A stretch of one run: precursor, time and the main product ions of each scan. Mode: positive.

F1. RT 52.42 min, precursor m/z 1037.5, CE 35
m_z <- c(501.4, 536.3, 553.2, 571.4, 586.4, 614.3, 647.2, 664.2, 682.4, 683.3, 699.4, 711.5, 716.4, 728.5, 792.5, 809.4, 810.5, 827.5, 829.5, 873.5, 874.4, 891.5, 909.5, 922.8, 924.7, 950.7, 963.2, 972.9, 993.1, 1001.1, 1002.3, 1016.1, 1017.1, 1018.7, 1019.6, 1020.7)
intensity <- c(8, 8, 8, 23, 8, 9, 8, 15, 8, 8, 36, 21, 10, 16, 7, 15, 40, 8, 10, 15, 13, 39, 20, 10, 9, 13, 11, 10, 10, 9, 10, 12, 12, 43, 100, 89)

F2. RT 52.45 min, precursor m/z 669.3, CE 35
m_z <- c(326.3, 327.3, 343.3, 394.1, 457.4, 458.5, 466.3, 478.4, 483.2, 526.3, 530.2, 538.4, 553.3, 554.6, 567.6, 571.4, 574.9, 581.5, 582.3, 597.4, 607.3, 609.5, 610.4, 623.2, 624.4, 625.5, 627.5, 633.2, 634.3, 635.3, 639.4, 641.4, 649.5, 650.4, 651.2, 652.3)
intensity <- c(6, 14, 30, 3, 3, 4, 16, 2, 3, 2, 3, 3, 4, 18, 5, 18, 3, 3, 3, 100, 3, 4, 5, 3, 9, 6, 5, 4, 6, 5, 8, 12, 3, 4, 35, 33)

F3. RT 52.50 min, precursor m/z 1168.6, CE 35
m_z <- c(669.4, 798.3, 1025.7, 1041.7, 1051.4, 1069.5, 1123.8, 1124.8, 1140.6, 1150.0, 1150.7, 1151.6)
intensity <- c(13, 3, 3, 5, 4, 47, 4, 3, 100, 6, 8, 5)

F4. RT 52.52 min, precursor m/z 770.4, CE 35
m_z <- c(656.0, 669.3, 752.0, 753.5)
intensity <- c(2, 100, 9, 5)

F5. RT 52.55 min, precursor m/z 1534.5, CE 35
m_z <- c(675.4, 719.4, 747.5, 765.7, 860.0, 881.9, 893.3, 899.4, 991.5, 1090.7, 1119.5, 1190.8, 1213.9, 1218.4, 1259.1, 1261.8, 1271.4, 1272.3, 1289.7, 1334.8, 1370.8, 1388.6, 1425.9, 1443.8, 1447.5, 1480.4, 1483.9, 1490.7, 1500.1, 1502.7, 1508.4, 1512.3, 1516.2, 1516.8)
intensity <- c(9, 10, 27, 9, 10, 13, 9, 15, 16, 9, 12, 11, 17, 13, 14, 14, 9, 10, 43, 9, 24, 100, 10, 12, 10, 16, 24, 12, 12, 23, 15, 9, 15, 42)

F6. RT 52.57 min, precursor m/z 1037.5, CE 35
m_z <- c(407.3, 424.3, 536.2, 571.4, 614.5, 642.5, 664.4, 683.5, 699.4, 711.4, 728.4, 744.4, 810.5, 827.4, 829.5, 856.7, 873.5, 874.5, 890.6, 891.6, 908.9, 909.5, 923.0, 950.7, 973.0, 983.0, 990.6, 1000.7, 1001.5, 1002.5, 1007.5, 1015.9, 1017.1, 1018.9, 1019.7, 1020.6)
intensity <- c(7, 7, 10, 20, 9, 11, 15, 12, 26, 23, 11, 7, 26, 15, 8, 8, 8, 19, 7, 42, 7, 19, 22, 9, 9, 11, 11, 8, 8, 9, 8, 10, 8, 51, 65, 100)

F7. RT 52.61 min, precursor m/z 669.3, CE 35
m_z <- c(315.3, 326.2, 327.1, 343.3, 394.3, 450.1, 457.4, 458.3, 466.1, 478.2, 483.4, 530.3, 553.3, 554.4, 555.4, 571.4, 575.0, 581.4, 597.4, 607.5, 609.5, 610.3, 622.9, 623.9, 624.5, 625.5, 627.3, 632.9, 634.3, 635.4, 639.5, 641.4, 649.1, 650.1, 651.1, 652.3)
intensity <- c(3, 5, 13, 31, 5, 3, 4, 5, 27, 3, 5, 3, 5, 17, 4, 20, 3, 3, 100, 6, 5, 6, 4, 3, 8, 4, 4, 4, 7, 5, 11, 12, 3, 4, 32, 32)

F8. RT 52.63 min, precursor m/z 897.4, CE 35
m_z <- c(669.4, 770.3, 782.8, 798.4, 853.5, 869.6, 878.5, 879.4, 880.4)
intensity <- c(31, 3, 3, 100, 2, 33, 4, 7, 5)

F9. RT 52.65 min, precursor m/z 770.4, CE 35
m_z <- c(343.2, 669.3, 751.7, 752.4, 753.4)
intensity <- c(2, 100, 5, 4, 4)

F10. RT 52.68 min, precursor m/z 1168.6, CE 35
m_z <- c(669.5, 1025.5, 1041.6, 1051.5, 1053.7, 1069.5, 1096.6, 1110.7, 1122.6, 1123.7, 1124.6, 1140.7, 1150.6, 1151.5)
intensity <- c(17, 3, 3, 3, 2, 43, 3, 2, 2, 3, 3, 100, 7, 5)

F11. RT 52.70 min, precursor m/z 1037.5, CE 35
m_z <- c(339.3, 467.3, 571.3, 614.5, 646.4, 699.4, 710.3, 711.4, 716.2, 728.4, 809.6, 810.4, 827.4, 857.3, 873.1, 873.8, 874.5, 891.4, 909.4, 922.9, 937.2, 940.6, 950.4, 951.7, 974.3, 990.6, 997.4, 999.0, 1001.2, 1002.1, 1002.7, 1009.6, 1018.5, 1019.5, 1020.6, 1022.0)
intensity <- c(17, 11, 23, 22, 9, 37, 9, 26, 20, 22, 18, 46, 15, 12, 13, 10, 28, 41, 26, 15, 14, 12, 13, 8, 14, 9, 13, 10, 12, 10, 9, 9, 32, 97, 100, 10)

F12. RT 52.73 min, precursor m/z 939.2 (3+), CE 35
m_z <- c(526.4, 584.7, 636.3, 641.7, 668.8, 669.5, 677.0, 765.3, 892.7, 893.5, 896.7, 897.6, 920.9, 1006.5, 1069.6, 1074.8, 1090.6, 1091.5, 1135.6, 1168.6, 1169.6, 1170.8, 1218.4, 1236.4, 1237.1, 1237.9, 1281.7, 1282.7, 1286.5, 1336.0, 1352.7, 1364.7, 1451.8, 1452.8, 1463.7, 1579.7)
intensity <- c(48, 59, 33, 54, 37, 59, 50, 78, 34, 40, 30, 32, 77, 47, 61, 56, 69, 46, 45, 78, 42, 41, 30, 97, 100, 91, 69, 49, 33, 48, 66, 42, 76, 41, 30, 31)

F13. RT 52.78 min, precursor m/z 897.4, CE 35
m_z <- c(669.4, 770.5, 798.4, 869.5, 878.3, 879.0, 879.6, 880.6)
intensity <- c(38, 2, 100, 39, 3, 4, 7, 5)

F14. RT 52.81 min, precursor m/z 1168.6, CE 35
m_z <- c(669.4, 798.4, 1025.6, 1039.5, 1041.6, 1051.2, 1051.8, 1053.7, 1069.5, 1096.6, 1110.8, 1123.8, 1124.7, 1140.1, 1140.8, 1149.5, 1150.5, 1151.5)
intensity <- c(15, 4, 4, 2, 6, 3, 3, 3, 47, 2, 2, 2, 3, 6, 100, 3, 10, 6)

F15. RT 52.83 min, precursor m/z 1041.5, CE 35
m_z <- c(369.2, 466.2, 554.4, 570.0, 580.5, 597.5, 623.6, 665.5, 669.4, 673.2, 695.5, 794.4, 798.5, 812.7, 824.3, 880.5, 897.7, 926.8, 928.6, 953.5, 954.6, 967.3, 970.7, 980.6, 981.8, 993.5, 994.9, 997.4, 998.6, 1005.6, 1011.5, 1019.4, 1020.6, 1022.7, 1023.7, 1024.6)
intensity <- c(3, 3, 3, 3, 2, 3, 3, 23, 44, 4, 34, 3, 6, 4, 5, 3, 3, 3, 11, 2, 15, 5, 4, 19, 4, 4, 8, 10, 15, 3, 100, 4, 3, 12, 22, 10)

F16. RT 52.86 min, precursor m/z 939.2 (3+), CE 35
m_z <- c(526.4, 535.5, 585.0, 641.3, 669.5, 677.0, 765.5, 893.0, 893.7, 897.3, 921.2, 1006.5, 1069.6, 1074.4, 1090.6, 1091.4, 1135.6, 1168.7, 1169.6, 1170.6, 1171.4, 1218.6, 1236.7, 1237.8, 1281.7, 1282.7, 1285.9, 1335.7, 1344.7, 1347.7, 1352.7, 1353.7, 1364.6, 1451.9, 1452.8, 1464.7)
intensity <- c(20, 22, 43, 20, 46, 44, 36, 26, 23, 26, 33, 30, 39, 50, 31, 32, 28, 40, 24, 19, 22, 25, 100, 46, 35, 21, 25, 26, 19, 23, 44, 24, 34, 55, 34, 18)

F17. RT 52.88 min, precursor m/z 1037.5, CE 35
m_z <- c(424.3, 467.4, 536.2, 569.3, 571.3, 614.3, 647.0, 664.2, 699.4, 711.4, 728.5, 792.6, 809.4, 810.5, 829.1, 856.4, 873.8, 874.6, 891.6, 909.3, 922.9, 939.6, 950.6, 951.6, 964.1, 977.8, 991.1, 1000.6, 1005.3, 1006.2, 1015.2, 1016.9, 1018.5, 1019.5, 1020.6, 1021.9)
intensity <- c(12, 10, 10, 17, 18, 16, 9, 18, 40, 36, 21, 10, 13, 33, 10, 10, 18, 19, 35, 19, 17, 8, 10, 8, 9, 12, 8, 11, 8, 9, 13, 11, 34, 100, 92, 10)

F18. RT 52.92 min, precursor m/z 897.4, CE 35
m_z <- c(669.4, 770.4, 798.4, 861.0, 869.5, 878.1, 879.0, 880.3)
intensity <- c(33, 2, 100, 3, 38, 2, 9, 6)

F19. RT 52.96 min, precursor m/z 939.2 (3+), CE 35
m_z <- c(526.5, 535.3, 585.0, 636.3, 641.7, 669.4, 670.5, 677.1, 765.4, 798.5, 893.4, 897.3, 1006.6, 1069.5, 1074.0, 1074.8, 1090.6, 1091.5, 1125.5, 1135.7, 1168.7, 1169.6, 1170.8, 1218.6, 1236.6, 1237.6, 1281.7, 1282.8, 1285.9, 1335.4, 1352.7, 1353.7, 1364.7, 1451.8, 1452.8, 1463.7)
intensity <- c(27, 26, 49, 21, 23, 61, 20, 43, 55, 22, 55, 30, 28, 38, 20, 39, 38, 34, 28, 29, 58, 40, 40, 20, 100, 55, 45, 32, 40, 30, 49, 31, 21, 55, 46, 32)

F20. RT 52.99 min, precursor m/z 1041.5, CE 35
m_z <- c(665.5, 669.3, 677.4, 695.3, 764.4, 794.4, 798.4, 812.4, 824.5, 880.2, 905.7, 926.8, 928.1, 928.8, 953.8, 954.5, 967.2, 970.0, 970.8, 980.6, 981.6, 984.7, 994.7, 997.4, 998.6, 1004.6, 1010.0, 1011.6, 1016.3, 1017.7, 1020.9, 1022.8, 1023.6, 1024.6, 1029.0)
intensity <- c(16, 38, 2, 23, 2, 3, 7, 2, 3, 2, 3, 5, 2, 3, 2, 12, 4, 5, 3, 13, 3, 3, 3, 8, 19, 4, 3, 100, 2, 2, 3, 13, 19, 9, 3)

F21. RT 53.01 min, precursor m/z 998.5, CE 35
m_z <- c(665.5, 669.4, 695.5, 798.5, 884.0, 897.6, 936.3, 938.6, 941.1, 951.8, 954.5, 967.3, 968.5, 970.5, 979.2, 980.0, 980.6, 981.7)
intensity <- c(2, 28, 3, 4, 3, 3, 4, 2, 4, 2, 67, 5, 5, 25, 4, 19, 100, 5)

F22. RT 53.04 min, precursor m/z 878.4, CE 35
m_z <- c(551.3, 647.3, 650.3, 651.4, 664.4, 692.4, 731.0, 741.4, 744.3, 746.6, 747.7, 748.6, 761.3, 763.6, 764.7, 765.4, 775.7, 779.3, 785.0, 791.5, 818.7, 832.1, 833.5, 840.1, 841.4, 842.1, 843.0, 843.6, 848.2, 850.3, 851.0, 858.7, 859.4, 860.4, 861.6, 878.8)
intensity <- c(7, 4, 8, 4, 5, 4, 6, 4, 5, 5, 5, 4, 10, 14, 10, 28, 4, 12, 4, 4, 7, 7, 16, 4, 5, 10, 6, 7, 5, 45, 4, 4, 18, 100, 57, 4)

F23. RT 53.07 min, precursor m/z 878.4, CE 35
m_z <- c(536.4, 551.1, 646.5, 647.4, 651.4, 664.4, 674.2, 692.3, 744.6, 746.7, 748.5, 761.2, 762.3, 763.7, 764.6, 765.5, 779.4, 783.7, 790.4, 807.1, 814.5, 817.7, 819.0, 832.2, 833.4, 834.4, 842.2, 843.4, 850.6, 855.7, 857.6, 859.5, 860.4, 861.5, 863.0, 868.3)
intensity <- c(4, 7, 4, 4, 4, 9, 5, 5, 4, 5, 6, 10, 4, 19, 4, 35, 7, 4, 4, 4, 4, 5, 8, 11, 14, 6, 16, 19, 45, 5, 4, 29, 100, 60, 4, 4)

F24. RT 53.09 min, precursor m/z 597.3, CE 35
m_z <- c(229.2, 325.1, 326.1, 339.4, 343.3, 352.3, 368.2, 369.2, 461.0, 483.0, 484.1, 503.1, 509.3, 523.1, 525.6, 526.4, 535.2, 537.2, 538.0, 539.0, 550.8, 553.2, 554.4, 556.1, 558.7, 560.1, 561.0, 562.2, 567.4, 569.0, 576.6, 577.2, 578.7, 579.4, 580.5, 588.4)
intensity <- c(6, 4, 6, 4, 32, 5, 18, 8, 12, 10, 15, 12, 4, 6, 5, 7, 4, 12, 9, 4, 12, 13, 100, 5, 4, 6, 16, 6, 58, 12, 4, 12, 56, 57, 16, 11)

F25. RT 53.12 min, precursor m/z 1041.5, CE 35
m_z <- c(369.0, 466.4, 597.3, 652.4, 665.3, 669.4, 673.4, 695.5, 794.4, 798.6, 812.5, 824.4, 893.6, 895.1, 927.4, 928.5, 953.7, 954.6, 967.6, 970.6, 979.1, 980.4, 981.5, 994.7, 997.5, 998.6, 999.6, 1002.5, 1004.8, 1011.5, 1019.8, 1021.0, 1022.9, 1023.8, 1024.6, 1026.7)
intensity <- c(3, 5, 4, 3, 23, 42, 4, 32, 3, 7, 3, 6, 3, 3, 4, 11, 5, 13, 3, 4, 3, 12, 4, 3, 14, 19, 2, 3, 4, 100, 3, 4, 18, 17, 12, 4)

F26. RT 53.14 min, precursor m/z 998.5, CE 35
m_z <- c(669.4, 695.6, 798.2, 879.4, 883.8, 897.6, 926.6, 954.0, 954.6, 962.1, 967.6, 968.5, 969.9, 970.6, 980.5, 981.8)
intensity <- c(20, 3, 3, 2, 2, 4, 3, 18, 42, 4, 5, 2, 3, 11, 100, 2)

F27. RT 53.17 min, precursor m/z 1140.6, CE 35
m_z <- c(343.4, 669.5, 693.6, 723.6, 780.3, 798.5, 897.7, 954.2, 998.7, 999.7, 1004.2, 1010.3, 1025.7, 1026.5, 1041.5, 1045.7, 1051.7, 1052.6, 1069.7, 1091.7, 1093.9, 1096.2, 1096.9, 1103.6, 1104.4, 1105.8, 1110.6, 1111.7, 1112.5, 1115.8, 1119.9, 1121.4, 1122.1, 1122.7, 1123.5, 1126.3)
intensity <- c(7, 75, 14, 20, 6, 11, 5, 8, 5, 7, 5, 5, 15, 6, 11, 6, 8, 5, 56, 7, 10, 11, 5, 5, 7, 5, 100, 9, 7, 6, 11, 20, 13, 40, 21, 8)

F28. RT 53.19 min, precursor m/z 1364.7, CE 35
m_z <- c(648.3, 693.5, 747.5, 761.4, 765.4, 1065.1, 1101.5, 1102.5, 1119.5, 1171.9, 1182.5, 1200.7, 1201.7, 1218.7, 1219.7, 1236.5, 1249.3, 1299.6, 1300.7, 1305.8, 1315.2, 1316.5, 1328.7, 1329.6, 1330.7, 1345.1, 1346.2, 1347.0, 1347.8)
intensity <- c(3, 2, 3, 5, 3, 4, 8, 3, 3, 2, 2, 6, 6, 14, 2, 2, 2, 18, 9, 2, 2, 2, 10, 11, 3, 6, 23, 90, 100)

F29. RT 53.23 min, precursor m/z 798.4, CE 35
m_z <- c(343.1, 456.3, 472.4, 597.4, 651.3, 669.4, 726.4, 753.5, 762.1, 763.4, 770.5, 779.7, 780.4, 781.4)
intensity <- c(3, 2, 2, 3, 2, 100, 2, 4, 2, 2, 28, 4, 11, 11)

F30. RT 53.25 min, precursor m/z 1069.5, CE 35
m_z <- c(669.3, 798.5, 936.7, 940.8, 954.0, 954.6, 964.6, 980.5, 981.5, 997.6, 998.6, 1007.4, 1011.5, 1023.8, 1024.9, 1025.6, 1034.6, 1041.5, 1050.5, 1051.6, 1052.6)
intensity <- c(30, 4, 2, 3, 2, 5, 2, 7, 2, 14, 11, 4, 3, 4, 7, 54, 3, 100, 5, 52, 13)

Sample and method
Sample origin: Homo sapiens
Mass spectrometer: Thermo LTQ XL
Study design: In-gel proteomic characterization of pooled exercise-induced sweat to deepen coverage of the sweat protein content. Pooled sweat was separated on two SDS-PAGE gels with different loading (peptide-based vs protein-based), and gel slices were analysed.
Preparation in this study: Sweat pooled, frozen, lyophilized; SDS-PAGE in 2 gels (175 ug peptides or 2 ug protein), slices excised, in-gel digested, reversed-phase nanoLC-MS/MS (Easy-Spray PepMap) on LTQ XL.
Fraction: gel slice 6
Material: sweat
Method: gel loaded with 175ug_Peptide
Treatment: exercise on treadmill
Data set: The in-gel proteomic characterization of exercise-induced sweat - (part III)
